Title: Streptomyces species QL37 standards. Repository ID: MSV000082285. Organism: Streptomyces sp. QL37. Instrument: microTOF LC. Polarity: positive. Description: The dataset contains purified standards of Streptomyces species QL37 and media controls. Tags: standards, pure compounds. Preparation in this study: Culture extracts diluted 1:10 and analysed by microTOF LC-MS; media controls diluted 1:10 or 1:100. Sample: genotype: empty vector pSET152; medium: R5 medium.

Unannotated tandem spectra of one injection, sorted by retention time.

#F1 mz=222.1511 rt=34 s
(194.0701,100)
(176.0596,96)
(158.0477,71)
(140.0382,49)
(148.0793,42)
(139.0734,23)
(97.9849,22)
(124.0702,21)
(177.0610,13)
(141.0405,8)
(102.0859,7)
(195.0699,7)
(212.0761,6)
(122.0570,6)
(110.9927,5)
(136.0789,5)
(103.0317,5)
(192.0593,5)
(117.0446,4)
(100.0773,4)
(198.0696,4)
(107.0448,4)
(138.0547,4)
(149.0461,4)
(141.1698,3)
(204.0673,3)
(174.0426,3)
(118.0579,3)

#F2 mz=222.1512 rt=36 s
(194.0693,100)
(176.0585,84)
(158.0465,58)
(139.0743,40)
(140.0366,35)
(148.0809,24)
(124.0700,17)
(102.0876,11)
(97.9901,10)
(195.0641,7)
(152.0329,6)
(115.9988,5)
(212.0876,5)
(159.0504,5)
(105.0362,4)
(136.0746,4)
(129.0057,4)
(192.0525,4)
(147.0278,3)
(91.0543,3)
(133.1170,3)
(138.0213,3)
(134.0093,3)
(131.0415,3)
(141.0354,3)
(162.0520,3)
(174.0433,3)
(142.0927,3)

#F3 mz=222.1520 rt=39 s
(194.0699,100)
(158.0507,75)
(176.0597,71)
(97.9884,35)
(148.0807,33)
(140.0381,32)
(139.0757,27)
(115.9994,17)
(124.0629,14)
(121.0623,14)
(195.0747,11)
(192.0533,10)
(159.0459,7)
(102.0834,5)
(122.0547,5)
(180.0580,5)
(103.0252,5)
(111.0011,5)
(212.0763,5)
(198.0648,5)
(162.0360,5)
(174.0356,4)
(164.1012,4)
(108.0335,4)
(91.0466,4)
(118.0542,4)
(123.0483,3)
(105.0320,3)

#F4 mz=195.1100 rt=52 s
(98.0579,100)
(195.1065,48)
(138.0689,24)
(136.0428,21)
(149.1043,17)
(107.0463,17)
(154.0724,12)
(124.0415,11)
(110.0737,10)
(91.0544,9)
(99.0577,8)
(108.0405,8)
(125.0373,8)
(127.0838,8)
(116.0401,8)
(176.0744,7)
(174.9737,7)
(137.0408,6)
(178.1067,5)
(160.0145,5)
(135.0722,5)
(150.0866,5)
(134.0575,5)

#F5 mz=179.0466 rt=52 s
(137.0234,100)
(103.0522,52)
(121.0642,33)
(109.0249,21)
(91.0484,20)
(107.0100,20)
(93.0709,14)
(138.0308,10)
(136.0492,7)
(125.0230,7)
(120.0564,7)
(127.0358,7)
(105.0406,6)
(104.0217,6)
(122.0623,6)
(145.0659,5)
(128.0453,5)
(108.0436,5)
(102.0437,4)
(94.0630,4)
(132.0645,4)
(119.0296,4)
(176.0656,3)

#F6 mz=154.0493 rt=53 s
(137.0243,100)
(109.0248,56)
(122.0822,18)
(135.0937,15)
(107.0147,14)
(124.1028,8)
(125.0736,7)
(138.0259,7)
(111.0481,6)
(123.0885,6)
(136.0856,5)
(91.0484,5)
(134.0655,4)
(118.0702,4)
(110.0592,4)
(108.0654,3)

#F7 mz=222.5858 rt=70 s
(91.0514,100)
(192.0352,20)
(210.0456,20)
(92.0552,10)
(164.0501,9)
(136.0768,8)
(137.0318,8)
(178.0789,7)
(151.0374,7)
(122.0567,6)
(110.0706,6)
(115.0361,5)
(148.0601,5)
(157.0569,5)
(119.0490,5)
(132.9961,5)
(105.0403,5)
(147.0574,5)
(198.0797,4)
(155.0481,4)
(214.0601,4)
(121.0675,4)
(211.0533,4)
(171.0484,3)
(131.0208,3)
(174.0220,3)

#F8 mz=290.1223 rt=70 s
(155.0489,100)
(91.0501,58)
(158.0583,49)
(210.0478,41)
(192.0359,28)
(164.0548,21)
(121.0633,11)
(153.0995,8)
(95.0790,7)
(141.0887,6)
(211.0479,6)
(118.0621,4)
(105.0670,4)
(159.1032,4)
(174.0212,4)
(288.1111,4)
(97.0563,3)
(166.0480,3)
(290.1208,3)
(219.0834,3)
(136.0819,3)
(194.0287,3)
(274.0981,3)
(92.0553,3)
(138.1003,3)
(123.0834,3)
(106.0272,2)
(193.0300,2)

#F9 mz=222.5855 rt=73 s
(91.0493,100)
(210.0453,34)
(192.0336,32)
(136.0764,22)
(118.0674,11)
(174.0216,11)
(115.0288,10)
(105.0798,10)
(130.0577,9)
(147.0853,7)
(135.0396,7)
(155.0582,7)
(92.0481,6)
(151.0159,6)
(164.0620,6)
(137.0286,6)
(169.0274,5)
(107.0503,5)
(121.0685,5)

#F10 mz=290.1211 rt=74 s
(155.0495,100)
(91.0512,71)
(158.0565,57)
(192.0337,50)
(210.0448,45)
(164.0548,30)
(121.0623,14)
(115.0284,9)
(211.0480,9)
(174.0244,9)
(130.0650,8)
(136.0703,6)
(153.1041,6)
(193.0372,6)
(274.0952,5)
(212.0474,5)
(173.0599,5)
(92.0541,4)
(97.0160,4)
(118.0627,4)
(180.9880,4)
(110.0593,3)
(275.1110,3)
(154.0867,3)
(156.0813,3)
(180.0851,2)
(255.0870,2)

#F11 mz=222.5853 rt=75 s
(91.0489,100)
(192.0390,18)
(210.0410,15)
(134.0600,11)
(115.0330,10)
(136.0758,9)
(137.0239,9)
(92.0501,8)
(174.0220,8)
(155.0575,7)
(124.0438,5)
(214.0571,5)
(147.0758,5)
(130.0728,5)
(164.0233,5)
(181.0188,4)

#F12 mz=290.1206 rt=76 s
(155.0487,100)
(91.0508,58)
(210.0432,50)
(192.0336,36)
(158.0573,33)
(164.0558,15)
(115.0325,14)
(174.0215,13)
(121.0610,13)
(106.0241,13)
(118.0666,7)
(136.0714,7)
(193.0317,6)
(92.0536,6)
(165.0059,5)
(112.0758,5)
(138.0926,5)
(161.0689,5)
(242.0504,4)
(274.0940,4)
(211.0490,4)
(130.0580,4)
(208.1020,4)
(153.0530,3)
(275.1096,3)
(114.0766,3)
(156.0553,3)
(187.0292,3)

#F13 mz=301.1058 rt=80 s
(113.0328,100)
(91.0516,61)
(136.0747,50)
(97.0279,26)
(105.0688,19)
(111.0376,19)
(130.0638,19)
(283.1108,14)
(121.0654,12)
(92.0490,12)
(137.0703,12)
(185.0782,11)
(195.0929,11)
(129.0556,11)
(147.0443,10)
(211.0889,9)
(99.0379,9)
(146.9939,9)
(239.0818,9)
(247.0912,8)
(115.0374,7)
(166.9764,7)
(144.0799,7)
(255.1175,7)
(114.0392,7)
(95.9986,7)
(165.0014,7)
(159.0431,6)

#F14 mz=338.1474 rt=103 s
(164.0926,100)
(211.1439,46)
(275.1110,18)
(279.1003,17)
(165.0938,17)
(281.0855,14)
(293.1111,12)
(276.0854,11)
(253.0866,9)
(265.1261,9)
(291.1020,8)
(263.0856,8)
(136.0724,8)
(251.1031,7)
(255.1034,7)
(262.0823,6)
(278.0964,6)
(121.0611,6)
(237.0907,6)
(338.1488,6)
(232.0909,5)
(91.0516,5)
(249.0973,5)
(137.0436,5)
(285.1038,5)
(260.0842,5)
(294.1187,4)
(247.0942,4)

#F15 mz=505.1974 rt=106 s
(354.1337,100)
(505.1951,57)
(318.1127,52)
(336.1247,36)
(355.1369,21)
(337.1153,14)
(319.1086,13)
(152.0711,11)
(313.1196,8)
(291.1036,8)
(293.0830,7)
(353.1065,6)
(134.0593,5)
(307.0979,5)
(352.1205,5)
(279.0951,4)
(311.0981,4)
(286.0865,4)
(487.1802,3)
(338.1163,3)
(356.1457,3)
(366.1326,3)
(314.1196,3)
(292.0973,3)
(290.1154,2)
(265.0900,2)
(469.1754,2)
(317.1028,2)

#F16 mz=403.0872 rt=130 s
(223.0432,100)
(181.0310,71)
(339.1230,25)
(401.1072,25)
(293.1158,17)
(341.0889,14)
(205.0295,13)
(279.1018,13)
(368.0744,12)
(383.0912,12)
(261.0965,11)
(326.0670,11)
(224.0480,11)
(182.0312,10)
(179.0358,10)
(342.0904,9)
(343.0747,9)
(366.0917,9)
(351.0706,9)
(307.0964,9)
(240.0793,8)
(297.1035,8)
(350.0616,8)
(321.0966,8)
(353.0521,8)
(384.1088,8)
(239.0724,7)
(365.0823,7)

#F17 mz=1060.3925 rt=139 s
(354.1344,100)
(318.1141,37)
(355.1385,21)
(336.1242,19)
(319.1106,9)
(337.1118,7)
(356.1453,3)
(455.1558,3)
(291.1046,3)
(290.1220,3)

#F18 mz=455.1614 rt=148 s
(435.1368,100)
(436.1381,40)
(455.1631,23)
(337.1097,13)
(437.1463,8)
(263.0833,6)
(417.1282,6)
(418.1179,6)
(392.1291,5)
(264.0888,4)
(160.0382,4)
(291.1066,3)
(252.0778,3)
(419.1165,3)
(338.1064,3)
(319.0974,3)
(438.1443,3)
(393.1362,3)

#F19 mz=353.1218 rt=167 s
(335.0939,100)
(304.1069,92)
(307.0989,67)
(322.1172,65)
(336.1178,49)
(311.0935,43)
(292.0750,32)
(289.0854,28)
(278.0832,24)
(279.1004,23)
(305.1112,21)
(318.1105,18)
(308.1042,15)
(261.0926,15)
(293.0810,15)
(323.1174,15)
(280.1083,15)
(269.0836,12)
(264.0762,11)
(294.1053,10)
(317.0816,9)
(306.1224,9)
(263.0972,9)
(237.0902,8)
(320.0683,8)
(163.0371,8)
(252.1018,8)
(290.0954,8)

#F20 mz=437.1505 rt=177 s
(263.0829,100)
(264.0890,69)
(437.1469,34)
(195.0871,27)
(421.1569,26)
(349.0555,22)
(404.1274,15)
(234.0821,14)
(291.1029,14)
(265.0944,12)
(319.0970,10)
(235.0903,7)
(350.0578,5)
(292.1082,5)
(317.0821,5)
(379.0646,5)
(249.0697,5)
(422.1512,4)
(279.0820,4)
(354.1332,4)
(434.1492,4)
(423.1364,4)
(374.1032,4)
(221.0774,3)
(389.1017,3)
(403.1480,3)
(321.0602,3)
(318.0827,3)

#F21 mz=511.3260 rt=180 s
(267.1581,100)
(265.1035,31)
(268.1596,13)
(291.1015,12)
(333.1157,9)
(266.1106,5)
(349.0595,5)
(144.0649,5)
(319.0975,4)
(273.1618,4)
(292.1111,4)
(377.0945,3)
(261.0897,3)
(143.0797,3)
(142.0814,3)
(494.1779,3)
(303.1100,3)
(203.0803,3)
(217.1093,3)
(199.0801,3)
(300.1186,3)
(508.2456,3)
(365.0517,3)
(130.0679,3)
(317.0950,3)
(209.0927,2)
(327.1003,2)
(121.0630,2)

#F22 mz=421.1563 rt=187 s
(317.0830,100)
(265.1060,68)
(318.0864,21)
(249.0663,15)
(291.0993,10)
(266.1082,6)
(404.1258,5)
(221.0712,4)
(303.0715,4)
(319.0876,3)
(269.0824,3)
(316.0967,3)
(334.1078,3)
(173.0557,3)
(287.0762,3)
(274.0618,2)
(307.1003,2)
(250.0760,2)
(344.1123,2)

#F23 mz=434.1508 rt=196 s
(434.1504,100)
(316.0996,62)
(317.0952,23)
(291.1038,22)
(399.1629,10)
(419.1227,8)
(263.0860,8)
(315.1004,8)
(372.1111,7)
(432.1691,7)
(353.0835,7)
(292.1053,6)
(303.1025,6)
(389.1306,6)
(273.0814,6)
(326.1022,6)
(331.1284,5)
(417.1557,5)
(333.1170,5)
(390.1546,5)
(319.1028,5)
(120.0421,5)
(318.0923,5)
(173.0512,4)
(431.1543,4)
(327.1265,4)
(334.1003,4)
(322.1066,4)

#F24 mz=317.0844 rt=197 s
(290.1205,100)
(247.1007,16)
(291.1200,16)
(275.0955,15)
(274.0867,12)
(258.0927,5)
(317.0825,3)
(246.0899,3)
(248.1023,3)
(276.0939,2)

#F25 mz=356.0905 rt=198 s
(309.0774,100)
(203.0350,52)
(295.0620,28)
(310.0800,18)
(291.0658,10)
(337.0771,5)
(204.0379,4)
(311.0900,4)
(296.0656,4)
(147.1150,4)
(281.0813,4)
(133.1001,4)
(292.0751,3)
(119.0834,3)
(267.0689,3)
(294.0611,3)
(107.0801,3)
(356.0956,3)
(175.0390,2)
(253.0657,2)
(213.1667,2)
(159.1109,2)
(297.0816,2)
(131.0822,2)
(263.0737,2)
(185.1240,2)

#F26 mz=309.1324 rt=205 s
(264.0808,100)
(307.0981,45)
(265.0844,33)
(266.0868,4)
(235.0789,4)
(263.0735,3)

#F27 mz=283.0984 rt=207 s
(225.0552,100)
(226.0575,17)
(197.0601,14)
(199.0787,8)
(169.0618,7)
(281.1736,6)
(198.0569,4)
(200.0793,4)
(119.0843,3)
(223.0792,3)
(241.0801,3)
(93.0699,2)
(115.0511,2)

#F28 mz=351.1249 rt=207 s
(348.1239,100)
(274.0872,74)
(316.0988,59)
(349.1275,49)
(273.0825,45)
(287.1003,36)
(288.1035,27)
(275.0974,27)
(317.1026,23)
(270.0915,15)
(245.0888,12)
(318.1058,11)
(271.0987,11)
(311.0908,10)
(258.0932,10)
(319.0927,10)
(335.0971,8)
(289.1015,8)
(259.0986,8)
(333.0938,8)
(285.0746,5)
(290.0972,5)
(334.1115,5)
(293.0846,5)
(244.0817,5)
(276.0957,5)
(217.0874,5)
(269.0775,4)

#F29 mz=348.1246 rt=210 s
(331.0974,100)
(348.1235,93)
(274.0837,47)
(288.0937,28)
(316.1009,26)
(332.0950,22)
(333.0863,22)
(264.0791,18)
(345.1994,16)
(136.0751,16)
(273.0776,15)
(287.1026,13)
(317.0997,13)
(275.0970,12)
(305.1268,12)
(260.0839,11)
(276.0945,11)
(292.0954,11)
(245.0787,10)
(291.1111,10)
(321.1130,10)
(289.1013,10)
(93.0699,9)
(109.0981,9)
(160.0382,8)
(319.0774,8)
(194.0869,7)
(290.1047,7)

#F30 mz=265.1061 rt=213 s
(250.1574,100)
(235.1332,61)
(249.1460,16)
(251.1622,14)
(236.1408,12)
(219.1733,10)
(130.1218,10)
(105.0668,6)
(149.0935,6)
(248.0841,5)
(205.0896,5)
(136.0721,4)
(119.0766,4)
(91.0516,4)
(121.1021,4)
(167.0308,4)
(260.0842,3)
(220.1307,3)
(107.0798,2)
(93.0726,2)
(204.1570,2)

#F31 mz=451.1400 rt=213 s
(291.1036,100)
(305.1199,38)
(451.1373,35)
(315.1019,33)
(278.1080,30)
(292.1077,29)
(279.1036,27)
(317.0906,26)
(277.1234,25)
(333.1123,25)
(262.1047,19)
(303.1022,18)
(359.1249,16)
(319.0984,13)
(287.1068,11)
(316.1111,11)
(321.1119,11)
(306.1174,11)
(293.1149,10)
(318.0922,9)
(290.0976,8)
(121.0626,8)
(273.0888,8)
(387.1308,8)
(334.1180,8)
(280.1032,7)
(304.1107,7)
(275.1050,7)

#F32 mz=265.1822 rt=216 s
(265.1801,100)
(250.1573,25)
(235.1296,21)
(91.0527,18)
(119.0853,13)
(219.1781,12)
(147.1195,10)
(106.0717,10)
(130.1189,9)
(121.0993,8)
(236.0791,7)
(97.0215,7)
(120.0913,6)
(123.1063,6)
(163.1204,6)
(240.0420,6)
(249.1577,6)
(251.1502,5)
(122.0998,5)
(105.0626,4)
(225.0394,4)

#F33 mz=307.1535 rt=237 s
(307.1517,100)
(219.1384,23)
(273.1013,13)
(264.0949,12)
(263.1074,12)
(287.1175,11)
(109.0963,11)
(159.1161,11)
(274.0708,11)
(289.1053,10)
(261.1097,10)
(248.0871,9)
(290.0960,9)
(265.0840,9)
(291.1187,9)
(137.1029,8)
(251.1842,8)
(249.1026,7)
(241.1909,7)
(151.1115,7)
(271.2056,6)
(272.0967,6)
(169.0862,5)
(221.1021,5)

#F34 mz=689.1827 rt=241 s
(349.0536,100)
(669.1585,35)
(320.1055,35)
(627.1483,32)
(350.0554,24)
(651.1459,20)
(278.0932,20)
(323.0742,19)
(305.0832,16)
(670.1617,15)
(628.1530,14)
(623.1512,13)
(351.0621,12)
(652.1526,11)
(277.0867,11)
(302.0944,11)
(338.1156,10)
(609.1351,8)
(263.0712,7)
(611.1254,7)
(624.1570,6)
(321.0800,6)
(274.1006,6)
(279.1001,5)
(629.1464,5)
(671.1628,5)
(352.0710,5)
(367.0679,5)

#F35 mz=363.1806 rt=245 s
(277.1434,100)
(278.1472,19)
(319.1540,11)
(363.1772,10)
(279.1101,7)
(121.0650,6)
(303.1005,5)
(145.0624,3)
(259.1145,2)
(347.1288,2)
(314.1007,2)
(305.1269,2)
(293.1111,2)
(320.1588,2)

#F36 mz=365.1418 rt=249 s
(362.2715,100)
(279.1031,37)
(363.2743,30)
(277.1418,18)
(303.1037,15)
(121.0633,14)
(314.0970,14)
(304.1081,12)
(305.1697,11)
(291.1121,10)
(329.1177,10)
(306.0953,10)
(319.1436,9)
(280.1061,8)
(261.0810,8)
(276.1116,8)
(347.1277,8)
(145.0617,8)
(315.0988,8)
(293.1221,8)
(183.1030,7)
(321.1130,7)
(259.1286,7)
(215.1303,7)
(301.1161,7)
(287.1193,6)
(184.1116,6)
(278.1412,6)

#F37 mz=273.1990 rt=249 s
(273.1976,100)
(136.0755,20)
(253.1609,16)
(169.1038,15)
(91.0513,9)
(173.0718,7)
(197.1008,7)
(254.1628,7)
(225.1604,6)
(160.0650,5)
(216.0939,5)
(154.0701,4)
(170.1072,4)
(131.0918,4)
(129.0603,4)
(157.1024,4)
(159.1094,4)
(271.2129,4)
(121.1018,4)
(153.0609,4)
(243.1647,3)
(95.0813,3)
(174.0797,3)
(155.0865,3)
(169.0175,3)
(195.1133,3)
(198.0977,3)
(235.1565,3)

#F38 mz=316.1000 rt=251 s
(316.1000,100)
(273.0829,30)
(304.0745,24)
(276.0804,6)
(301.0820,6)
(274.0840,5)
(245.0897,5)
(288.1025,3)
(291.1053,3)
(260.1021,2)
(305.0767,2)
(248.0842,2)
(275.0820,2)
(272.0767,2)
(261.0942,2)
(287.0865,2)
(258.0758,2)
(289.0892,2)
(302.0867,2)
(286.0762,2)
(303.0757,2)
(247.0798,2)
(259.0788,1)
(202.0781,1)
(230.0724,1)
(270.0942,1)
(217.0920,1)
(271.0877,1)

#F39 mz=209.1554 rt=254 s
(209.1568,100)
(194.1258,13)
(121.1009,10)
(193.1241,9)
(123.1092,8)
(119.0808,8)
(109.0982,8)
(153.0917,8)
(179.1103,8)
(95.0838,8)
(107.0845,6)
(97.0634,5)
(135.1127,4)
(105.0649,4)
(133.0975,4)
(91.0467,4)
(151.1118,4)
(111.0761,4)
(195.1318,3)
(124.0881,3)
(165.1175,3)
(147.1010,2)

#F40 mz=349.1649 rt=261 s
(181.1212,100)
(263.1275,44)
(246.1197,16)
(182.1257,13)
(305.1320,10)
(289.1453,8)
(264.1279,6)
(125.0602,6)
(109.0649,5)
(155.0697,5)
(135.1196,4)
(233.0845,4)
(153.1201,4)
(121.1063,4)
(111.0791,4)
(163.1102,3)
(311.1044,3)
(231.0906,3)
(307.1684,3)
(306.1464,3)
(290.1550,3)
(316.0945,3)
(347.0521,3)
(311.2146,2)
(193.1644,2)
(291.1039,2)
(195.1372,2)
(247.1235,2)

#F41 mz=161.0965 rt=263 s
(131.0501,100)
(146.0717,90)
(121.0621,78)
(105.0665,42)
(145.0647,42)
(161.0958,33)
(128.0580,29)
(103.0515,19)
(115.0537,18)
(133.0984,18)
(147.0729,14)
(91.0477,13)
(117.0682,12)
(116.0599,10)
(144.0661,7)
(122.0645,7)
(127.0540,7)
(132.0550,7)
(93.0719,6)
(141.0663,6)
(143.0788,5)
(129.0647,5)
(155.0584,5)
(156.0553,4)

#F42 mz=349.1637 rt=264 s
(263.1279,100)
(181.1225,79)
(305.1362,21)
(347.1794,17)
(291.0935,15)
(289.2156,14)
(264.1361,11)
(295.1396,11)
(211.1474,9)
(153.1213,9)
(192.0321,9)
(136.0675,9)
(173.0650,9)
(135.1247,8)
(251.1075,8)
(289.1432,8)
(290.1220,7)
(311.0960,7)
(144.0239,7)
(246.1189,7)
(215.1487,7)
(272.1473,7)
(297.1812,7)
(281.1381,6)
(259.0556,6)
(119.0836,6)
(151.0845,6)
(265.1379,6)

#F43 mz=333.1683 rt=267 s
(318.0889,100)
(251.1639,35)
(319.0937,34)
(331.2220,31)
(315.0994,27)
(303.0701,27)
(258.0669,24)
(287.0986,23)
(275.0753,22)
(291.0974,22)
(317.0842,22)
(247.0737,20)
(289.0919,17)
(305.0874,16)
(320.0754,16)
(245.1034,13)
(304.0752,13)
(307.1009,12)
(274.0975,11)
(316.1131,10)
(257.2136,9)
(257.0617,9)
(252.1736,8)
(288.1079,8)
(290.0822,8)
(259.0985,8)
(230.0547,8)
(231.0747,8)

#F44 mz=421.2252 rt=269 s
(421.2287,100)
(279.1030,29)
(321.1102,18)
(303.1069,17)
(227.1193,10)
(295.1839,7)
(121.0653,7)
(261.0892,7)
(293.1085,7)
(280.1063,6)
(201.1061,6)
(267.1273,6)
(199.0937,6)
(322.1146,5)
(160.0517,5)
(283.1840,4)
(136.0770,4)
(228.1129,4)
(265.1180,4)
(304.1075,4)
(403.2712,4)
(419.2579,4)
(405.2483,4)
(215.1221,4)
(269.1627,4)
(95.0789,4)
(350.1844,4)
(275.1044,3)

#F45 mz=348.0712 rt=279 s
(348.0709,100)
(333.0468,55)
(263.1255,31)
(320.0730,18)
(305.0534,15)
(334.0495,13)
(181.1235,10)
(304.0434,6)
(321.0767,5)
(288.0499,3)
(182.1254,3)
(264.1297,3)
(306.0589,2)
(289.0483,2)
(335.0414,2)
(322.0804,2)
(111.0807,1)
(135.1149,1)
(245.1115,1)

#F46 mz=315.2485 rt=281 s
(313.2174,100)
(273.0788,51)
(121.0996,34)
(93.0665,33)
(135.1152,33)
(95.0853,27)
(107.0835,25)
(97.0619,22)
(149.1292,14)
(122.1042,12)
(109.1041,12)
(290.1180,11)
(300.2318,9)
(304.0708,9)
(301.0771,9)
(205.1898,9)
(288.1100,9)
(291.1096,9)
(91.0540,8)
(287.0942,7)
(136.1192,7)
(223.2021,6)
(297.2373,6)
(206.1889,6)
(215.1199,6)
(274.0911,5)
(261.1151,5)
(137.1378,5)

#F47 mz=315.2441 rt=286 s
(273.0793,100)
(291.1001,32)
(287.0978,28)
(313.2239,28)
(288.0969,25)
(91.0516,19)
(93.0635,18)
(286.0871,15)
(301.0792,15)
(274.0907,14)
(299.0919,12)
(95.0813,12)
(132.0422,12)
(300.2384,12)
(246.0776,11)
(107.0895,11)
(244.0772,11)
(302.0788,11)
(304.0776,11)
(290.1233,10)
(260.1107,10)
(245.0828,10)
(271.1078,10)
(125.0893,9)
(243.0726,9)
(259.0729,9)
(135.1192,9)

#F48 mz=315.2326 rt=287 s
(315.2308,100)
(273.0826,4)
(291.0984,2)
(304.0728,1)
(290.1140,1)
(313.2196,1)
(217.0878,1)
(288.0931,1)
(219.2106,1)
(132.0414,1)
(245.0940,1)
(302.0890,1)
(271.1018,1)
(300.2398,1)
(259.1040,1)

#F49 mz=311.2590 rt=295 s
(105.0662,100)
(109.0960,80)
(107.0799,63)
(133.0656,57)
(93.0635,52)
(273.2278,45)
(97.0484,42)
(103.0595,39)
(121.1003,36)
(183.0976,36)
(151.0774,31)

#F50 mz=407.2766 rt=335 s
(407.2767,100)
(405.3030,11)
(136.0725,11)
(325.2724,5)
(284.1792,3)
(405.0926,3)
(275.2331,3)
(392.3044,3)
(249.1275,2)
(326.2624,2)
(391.2837,2)
(173.1288,2)
(109.0947,2)
(165.0733,2)
(201.1348,2)
(291.1266,2)
(277.0893,2)
(327.2741,2)

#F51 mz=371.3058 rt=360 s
(371.3057,100)
(126.0364,19)
(368.2644,9)
(369.2663,3)
(128.0347,2)
(174.0766,2)
(127.0417,2)
(175.0852,1)
(173.0677,1)
(187.0864,1)
(229.1194,1)
(99.0212,1)
